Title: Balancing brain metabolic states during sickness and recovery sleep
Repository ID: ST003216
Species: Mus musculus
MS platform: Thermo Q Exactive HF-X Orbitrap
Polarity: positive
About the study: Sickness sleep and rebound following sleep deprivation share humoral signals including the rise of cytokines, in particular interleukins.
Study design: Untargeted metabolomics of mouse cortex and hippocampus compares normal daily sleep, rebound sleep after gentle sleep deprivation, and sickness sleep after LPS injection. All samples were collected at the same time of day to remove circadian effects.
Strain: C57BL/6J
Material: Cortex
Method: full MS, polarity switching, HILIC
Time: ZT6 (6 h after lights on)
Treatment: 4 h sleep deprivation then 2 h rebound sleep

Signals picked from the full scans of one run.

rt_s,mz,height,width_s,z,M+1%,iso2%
808,194.0193,3.4e5,9,-,-,-
808,352.9885,3.1e5,15,-,-,-
809,155.1269,3.7e6,11,-,-,-
809,499.0403,1.9e6,11,1,9,-
809,84.0808,1.3e6,10,-,-,-
809,176.9898,8.8e5,8,-,-,-
809,675.0041,7.9e5,11,-,-,-
811,104.0706,5.6e6,19,-,-,-
811,194.0845,3.9e6,12,-,-,-
811,507.0545,8.2e5,11,-,-,-
811,90.0946,6.2e5,10,-,-,-
811,850.9678,3.5e5,12,-,-,-
812,122.0811,2.7e6,6,-,-,-
812,98.9841,1.4e6,4,-,-,-
812,137.1034,1.2e6,10,-,-,-
813,176.9907,7.5e5,8,-,-,-
814,122.0811,2.9e6,16,-,-,-
814,135.1015,2.8e6,15,-,-,-
814,86.0600,1.2e6,71,-,-,-
814,176.9667,9.8e5,19,-,-,-
814,213.0947,4.2e5,121,-,-,-
816,176.9520,9.4e5,18,-,-,-
816,352.9234,4.9e5,46,-,-,-
816,212.0700,3.8e5,18,-,-,-
816,193.9758,3.5e5,18,-,-,-
816,352.8810,3.3e5,17,-,-,-
817,352.9226,4.8e5,40,-,-,-
821,194.0844,4.3e6,15,-,-,-
821,132.1019,2.6e6,11,-,-,-
821,199.9871,2.5e6,134,-,-,-
821,128.1069,2.1e6,26,-,-,-
821,130.5895,5.4e5,16,-,-,-
821,122.0762,4.3e5,12,-,-,-
822,124.0869,1.8e6,19,-,-,-
822,768.7973,1.2e6,11,-,-,-
822,260.1714,4.8e5,12,-,-,-
822,609.8601,3.9e5,12,-,-,-
823,592.8336,3.2e6,11,-,-,-
823,433.8962,2.2e6,11,-,-,-
823,274.9590,1.2e6,10,-,-,-
823,944.7613,6.7e5,9,-,-,-
825,593.8283,4.2e5,11,1,33,-
826,417.8648,1.4e6,10,-,-,-
826,176.9898,8.7e5,11,-,-,-
826,434.8916,4.9e5,10,-,-,-
827,212.1195,3.5e5,17,-,-,-
827,194.0193,3.3e5,17,-,-,-
827,352.9883,3.0e5,20,-,-,-
829,176.9758,1.1e6,100,-,-,-
829,352.9473,5.0e5,37,-,-,-
829,194.0030,4.5e5,79,-,-,-
830,513.8626,3.3e6,9,-,-,-
830,354.9253,1.4e6,9,-,-,-
830,176.9674,1.0e6,9,-,-,-
830,848.7635,8.8e5,10,-,-,-
830,689.8262,7.6e5,11,-,-,-
830,672.7997,6.6e5,10,-,-,-
830,212.0901,5.0e5,28,-,-,-
830,193.9935,4.3e5,28,-,-,-
830,496.8359,3.5e5,11,-,-,-
831,176.9537,5.7e5,6,-,-,-
832,176.9665,8.9e5,22,-,-,-
833,98.9841,1.6e6,16,-,-,-
835,135.1015,2.7e6,7,-,-,-
835,212.0700,3.7e5,18,-,-,-
836,176.9519,8.6e5,13,-,-,-
836,177.1021,4.2e5,31,-,-,-
836,193.9761,3.1e5,18,-,-,-
838,104.0705,5.2e6,24,-,-,-
838,160.0756,1.4e6,31,1,10,-
838,116.0705,5.8e5,19,-,-,-
838,158.0924,3.6e5,12,-,-,-
839,176.1160,5.1e5,12,-,-,-
839,184.1302,4.1e5,13,-,-,-
839,130.0975,3.8e5,13,-,-,-
840,86.0600,1.1e6,21,-,-,-
840,184.1238,1.0e6,11,-,-,-
840,352.8813,2.9e5,19,-,-,-
840,176.9577,2.8e5,6,-,-,-
841,176.9763,8.0e5,4,-,-,-
842,104.0705,5.1e6,30,-,-,-
843,135.1015,2.9e6,10,-,-,-
843,128.1069,1.8e6,22,-,-,-
843,98.9841,1.5e6,11,-,-,-
843,176.9897,8.7e5,10,-,-,-
844,114.0662,3.1e6,91,-,-,-
844,122.0811,2.9e6,38,-,-,-
844,132.1018,2.7e6,17,-,-,-
844,124.0869,1.8e6,12,-,-,-
844,212.1194,3.8e5,11,-,-,-
845,352.9874,3.3e5,11,-,-,-
845,194.0192,3.1e5,11,-,-,-
848,137.0597,5.0e5,37,-,-,-
848,352.9231,4.9e5,29,-,-,-
849,132.1018,2.3e6,11,-,-,-
849,176.9668,8.4e5,26,-,-,-
849,212.0892,4.4e5,18,-,-,-
849,193.9924,3.3e5,10,-,-,-
850,176.9522,9.0e5,10,-,-,-
850,176.9888,5.2e5,4,-,-,-
850,212.0701,3.8e5,10,-,-,-
850,352.8814,3.7e5,10,-,-,-
850,193.9759,3.1e5,11,-,-,-
850,712.8480,3.1e5,38,-,-,-
854,176.9900,8.2e5,6,-,-,-
854,904.7700,7.3e5,108,-,-,-
855,352.9478,4.3e5,16,-,-,-
858,193.9765,3.1e5,15,-,-,-
859,176.9523,8.6e5,17,-,-,-
860,124.0869,1.8e6,33,-,-,-
861,176.9669,8.3e5,34,-,-,-
861,212.0894,4.3e5,12,-,-,-
861,193.9926,3.4e5,19,-,-,-
862,132.1019,2.8e6,8,-,-,-
863,212.0900,4.1e5,6,-,-,-
864,176.9911,7.2e5,13,-,-,-
864,212.1212,3.2e5,9,-,-,-
864,352.9910,2.8e5,9,-,-,-
864,194.0207,2.7e5,9,-,-,-
866,176.9674,8.4e5,12,-,-,-
867,119.0855,3.2e5,79,-,-,-
868,91.0542,1.0e6,342,-,-,-
870,135.1015,2.6e6,13,-,-,-
870,176.9897,7.8e5,7,-,-,-
871,176.9531,6.8e5,7,-,-,-
872,104.0705,4.9e6,8,-,-,-
873,176.9675,1.0e6,7,-,-,-
873,352.9226,5.4e5,30,-,-,-
875,176.9517,8.0e5,6,-,-,-
875,536.8843,7.2e5,110,-,-,-
877,193.9930,3.7e5,27,-,-,-
878,132.1019,2.5e6,8,-,-,-
879,98.9841,1.5e6,17,-,-,-
879,176.9673,7.4e5,15,-,-,-
880,193.9926,3.1e5,42,-,-,-
884,104.0705,4.8e6,8,-,-,-
884,128.1069,1.7e6,115,-,-,-
884,124.0869,1.5e6,19,-,-,-
885,132.1019,2.6e6,11,-,-,-
887,176.9526,7.4e5,13,-,-,-
887,212.0695,3.1e5,28,-,-,-
887,193.9759,2.7e5,20,-,-,-
889,212.0898,4.1e5,28,-,-,-
889,193.9935,3.3e5,22,-,-,-
891,352.9230,4.9e5,44,-,-,-
893,352.9475,4.3e5,45,-,-,-
894,98.9841,1.4e6,10,-,-,-
894,176.9911,6.5e5,4,-,-,-
894,212.1212,2.7e5,8,-,-,-
896,194.0007,7.5e5,8,-,-,-
896,236.9377,3.0e5,116,-,-,-
897,135.1015,3.0e6,36,-,-,-
897,194.0033,3.0e5,7,-,-,-
899,104.0705,4.8e6,12,-,-,-
899,194.0844,4.2e6,16,-,-,-
899,132.1018,2.5e6,13,-,-,-
905,552.8443,2.1e6,117,1,9,-
905,352.9870,3.1e5,12,-,-,-
906,114.0661,2.7e6,4,-,-,-
906,86.0600,1.2e6,82,-,-,-
906,176.9670,8.6e5,15,-,-,-
906,352.9230,5.2e5,44,-,-,-
906,212.0895,4.7e5,33,-,-,-
906,193.9930,3.5e5,19,-,-,-
907,176.9527,6.7e5,4,-,-,-
907,352.8828,2.7e5,4,-,-,-
908,254.9482,4.3e5,107,-,-,-
909,98.9841,1.5e6,15,-,-,-
911,124.0869,1.6e6,15,-,-,-
911,212.1010,4.0e5,39,-,-,-
912,114.0662,2.5e6,7,-,-,-
913,411.9174,3.9e5,118,-,-,-
914,176.9526,7.4e5,5,-,-,-
914,194.0030,2.9e5,42,-,-,-
914,193.9767,2.8e5,7,-,-,-
914,352.9910,2.7e5,15,-,-,-
915,212.0698,3.5e5,12,-,-,-
915,352.8803,3.2e5,25,-,-,-
916,104.0705,4.8e6,17,-,-,-
916,352.9464,4.1e5,39,-,-,-
918,98.9841,1.3e6,9,-,-,-
918,212.0901,3.6e5,12,-,-,-
924,176.9897,7.9e5,7,-,-,-
925,104.0705,5.2e6,12,-,-,-
925,171.1127,3.3e6,165,-,-,-
925,135.1015,3.2e6,6,-,-,-
925,132.1019,3.1e6,12,-,-,-
925,124.0869,1.8e6,97,-,-,-
925,136.0216,1.6e6,12,-,-,-
925,98.9841,1.6e6,17,-,-,-
925,176.9667,8.8e5,21,-,-,-
925,149.0597,4.7e5,423,-,-,-
926,176.9785,3.3e5,11,-,-,-
926,212.1025,2.9e5,17,-,-,-
927,176.9525,6.8e5,6,-,-,-
930,235.9662,5.8e5,294,-,-,-
930,352.9479,4.3e5,25,-,-,-
931,176.9758,7.2e5,30,-,-,-
932,394.8909,8.0e5,118,-,-,-
932,214.9270,4.7e5,115,-,-,-
932,352.8824,2.7e5,14,-,-,-
935,352.9229,4.7e5,16,-,-,-
936,176.9672,5.4e5,18,-,-,-
936,352.9245,3.6e5,10,-,-,-
938,86.0600,1.1e6,8,-,-,-
938,212.0708,3.4e5,25,-,-,-
939,98.9841,1.3e6,15,-,-,-
939,176.9671,8.4e5,26,-,-,-
939,212.0894,4.5e5,14,-,-,-
940,194.0845,4.3e6,15,-,-,-
941,212.0894,3.5e5,19,-,-,-
942,176.9905,6.8e5,20,-,-,-
943,550.8805,4.6e6,9,1,3,3
943,726.8449,1.6e6,8,-,-,-
943,902.8094,5.9e5,10,-,-,-
943,574.8261,5.6e5,9,-,-,-
943,750.7886,3.2e5,7,-,-,-
943,416.8727,3.1e5,8,-,-,-
943,195.1227,3.0e5,108,-,-,-
944,132.1019,2.4e6,29,-,-,-
945,748.8265,1.4e6,7,-,-,-
945,924.7905,5.9e5,7,-,-,-
945,946.7722,5.2e5,6,-,-,-
945,596.8079,2.9e5,7,-,-,-
947,104.0705,4.7e6,19,-,-,-
947,572.8624,3.7e6,7,1,4,5
947,122.0811,2.9e6,26,-,-,-
947,770.8084,1.1e6,7,-,-,-
947,116.0818,3.9e5,14,-,-,-
947,968.7534,2.7e5,5,-,-,-
948,418.8805,4.4e6,8,-,-,-
948,128.9534,3.9e6,3,-,-,-
948,594.8443,2.5e6,6,-,-,-
948,792.7901,9.1e5,6,-,-,-
948,814.7721,7.5e5,6,-,-,-
949,440.8624,3.6e6,7,-,-,-
949,616.8262,1.9e6,6,-,-,-
949,638.8082,1.6e6,7,-,-,-
949,660.7901,1.4e6,6,-,-,-
949,836.7540,6.8e5,5,-,-,-
949,880.7178,6.0e5,5,-,-,-
949,858.7358,5.2e5,6,-,-,-
950,462.8444,3.5e6,7,-,-,-
950,484.8264,1.6e6,7,-,-,-
950,682.7719,1.5e6,5,-,-,-
950,704.7539,5.0e5,6,-,-,-
950,766.7543,4.7e5,6,-,-,-
950,902.7001,3.8e5,5,-,-,-
950,788.7363,2.9e5,5,-,-,-
951,546.8266,8.9e5,7,-,-,-
951,506.8083,7.1e5,8,-,-,-
951,590.7904,6.7e5,8,-,-,-
951,630.8090,4.7e5,8,-,-,-
951,568.8086,4.5e5,8,-,-,-
951,736.7732,3.8e5,7,-,-,-
951,652.7909,3.4e5,6,-,-,-
951,239.9796,2.8e5,29,-,-,-
952,286.8806,4.3e6,18,-,-,-
952,326.8731,3.0e6,16,-,-,-
952,348.8809,7.6e5,18,-,-,-
952,410.8813,7.6e5,18,-,-,-
952,370.8629,6.3e5,18,-,-,-
952,494.8635,6.2e5,17,-,-,-
952,696.7550,5.0e5,7,-,-,-
952,454.8451,4.2e5,17,-,-,-
952,432.8632,3.8e5,17,-,-,-
952,612.7725,3.7e5,8,-,-,-
952,282.9093,3.4e5,18,-,-,-
952,758.7553,3.3e5,8,-,-,-
952,674.7731,3.2e5,6,-,-,-
952,718.7368,2.7e5,8,-,-,-
953,392.8447,2.3e6,17,-,-,-
953,432.8373,1.3e6,16,-,-,-
953,560.8093,6.6e5,15,-,-,-
953,684.8103,5.3e5,15,-,-,-
953,578.8460,5.3e5,16,-,-,-
953,538.8275,5.3e5,16,-,-,-
953,622.8096,3.9e5,13,-,-,-
953,476.8270,3.7e5,16,-,-,-
953,662.8283,3.2e5,13,-,-,-
955,234.0769,2.3e6,21,1,7,-
955,666.7736,6.7e5,15,-,-,-
955,498.8088,5.5e5,16,-,-,-
955,644.7917,5.1e5,15,-,-,-
955,582.7912,5.0e5,15,-,-,-
955,688.7554,4.5e5,13,-,-,-
955,516.8455,4.2e5,13,-,-,-
955,604.7729,3.9e5,15,-,-,-
955,706.7919,3.6e5,11,-,-,-
955,600.8277,3.6e5,11,-,-,-
955,647.8376,3.3e5,13,-,-,-
955,516.8199,3.1e5,16,-,-,-
955,768.7919,3.0e5,9,-,-,-
955,852.7748,2.8e5,12,-,-,-
956,538.8016,3.8e5,16,-,-,-
956,790.7741,3.3e5,10,-,-,-
956,590.8557,3.2e5,11,-,-,-
956,700.8195,2.8e5,11,-,-,-
957,128.9501,6.9e5,10,-,-,-
957,676.8105,3.8e5,11,-,-,-
957,674.8375,3.4e5,11,-,-,-
957,742.8107,3.0e5,11,-,-,-
957,601.8468,2.7e5,10,-,-,-
958,135.1015,3.0e6,16,-,-,-
958,261.9614,1.1e6,23,-,-,-
958,654.8286,5.0e5,11,-,-,-
958,621.8562,4.3e5,10,-,-,-
958,800.8112,4.3e5,11,-,-,-
958,157.0835,3.4e5,12,-,-,-
958,685.8285,3.2e5,9,-,-,-
958,698.7671,3.2e5,11,-,-,-
958,472.8277,3.1e5,12,-,-,-
958,435.8550,3.0e5,11,-,-,-
958,104.0083,2.9e5,7,-,-,-
958,720.7745,2.7e5,12,-,-,-
959,105.0423,2.7e6,11,1,5,-
959,486.8384,2.3e6,12,1,5,-
959,402.8821,8.5e5,12,-,-,-
959,632.8469,8.3e5,11,-,-,-
959,658.7742,7.9e5,12,-,-,-
959,530.8282,6.8e5,13,-,-,-
959,508.8463,5.3e5,12,-,-,-
959,614.8105,5.1e5,11,-,-,-
959,610.8652,4.8e5,11,-,-,-
959,358.8922,4.1e5,13,-,-,-
959,710.7369,3.3e5,12,-,-,-
959,738.8104,3.0e5,11,-,-,-
960,380.8742,5.2e6,12,1,3,3
960,274.9358,3.3e6,11,1,4,-
960,296.9179,2.7e6,11,-,-,-
960,552.8102,2.3e6,11,1,6,-
960,358.9181,1.6e6,11,-,-,-
960,380.9000,1.4e6,12,-,-,-
960,212.9357,1.3e6,11,-,-,-
960,526.8828,1.2e6,12,1,8,-
960,424.8639,1.1e6,12,-,-,-
960,548.8646,7.3e5,12,-,-,-
960,716.8291,7.3e5,10,-,-,-
960,464.8824,5.2e5,12,-,-,-
960,442.9004,4.5e5,11,-,-,-
960,694.8472,4.0e5,12,-,-,-
960,698.7925,4.0e5,12,-,-,-
960,326.8990,3.1e5,20,-,-,-
960,212.0327,3.0e5,13,-,-,-
960,499.8277,3.0e5,10,-,-,-
961,446.8459,4.5e6,13,1,6,2
961,318.8998,2.6e6,12,-,-,-
961,106.9715,2.5e6,11,-,-,-
961,208.9385,2.1e6,11,-,-,-
961,592.8027,1.0e6,11,-,-,-
961,252.9281,8.8e5,11,-,-,-
961,636.7924,6.7e5,11,-,-,-
961,570.8466,6.4e5,11,-,-,-
961,592.8282,4.9e5,12,-,-,-
961,663.8468,4.0e5,10,-,-,-
961,884.7938,3.7e5,10,-,-,-
961,202.9245,3.7e5,23,-,-,-
961,147.9981,3.6e5,9,-,-,-
961,283.9433,3.4e5,19,-,-,-
961,643.8377,3.0e5,9,-,-,-
961,579.8645,2.9e5,12,-,-,-
961,822.7932,2.8e5,9,-,-,-
962,486.8643,6.8e5,13,-,-,-
962,128.9575,5.1e5,8,-,-,-
962,314.9025,3.1e5,11,-,-,-
962,393.8637,2.7e5,6,-,-,-
965,84.9112,7.8e5,12,-,-,-
966,356.8555,1.8e6,7,-,-,-
966,396.8482,1.3e6,7,-,-,-
966,462.8197,9.6e5,7,-,-,-
966,568.7839,6.0e5,7,-,-,-
966,502.8123,5.8e5,7,-,-,-
967,184.9200,4.9e6,7,-,-,-
967,250.8916,4.1e6,7,-,-,-
967,290.8839,3.1e6,7,-,-,-
967,302.8546,1.0e6,7,-,-,-
967,342.8471,6.3e5,6,-,-,-
967,408.8188,5.6e5,6,-,-,-
967,334.8737,5.0e5,7,-,-,-
967,312.8917,5.0e5,8,-,-,-
967,224.9123,4.7e5,6,-,-,-
967,290.9097,4.1e5,7,-,-,-
967,448.8111,3.9e5,5,-,-,-
967,518.7864,3.7e5,5,-,-,-
967,186.9181,3.4e5,7,-,-,-
967,584.7580,3.3e5,3,-,-,-
967,228.9098,3.0e5,7,-,-,-
968,258.8909,2.3e6,7,-,-,-
968,306.8579,1.5e6,6,-,-,-
968,280.8727,1.5e6,6,-,-,-
968,372.8296,1.1e6,5,-,-,-
968,412.8221,7.9e5,6,-,-,-
968,478.7937,5.8e5,5,-,-,-
968,358.8209,4.6e5,6,-,-,-
968,494.7678,4.3e5,5,-,-,-
968,350.8477,3.2e5,5,-,-,-
968,424.7928,3.1e5,5,-,-,-
968,426.8555,2.9e5,6,-,-,-
969,236.9090,4.1e6,8,-,-,-
969,266.8655,2.7e6,6,-,-,-
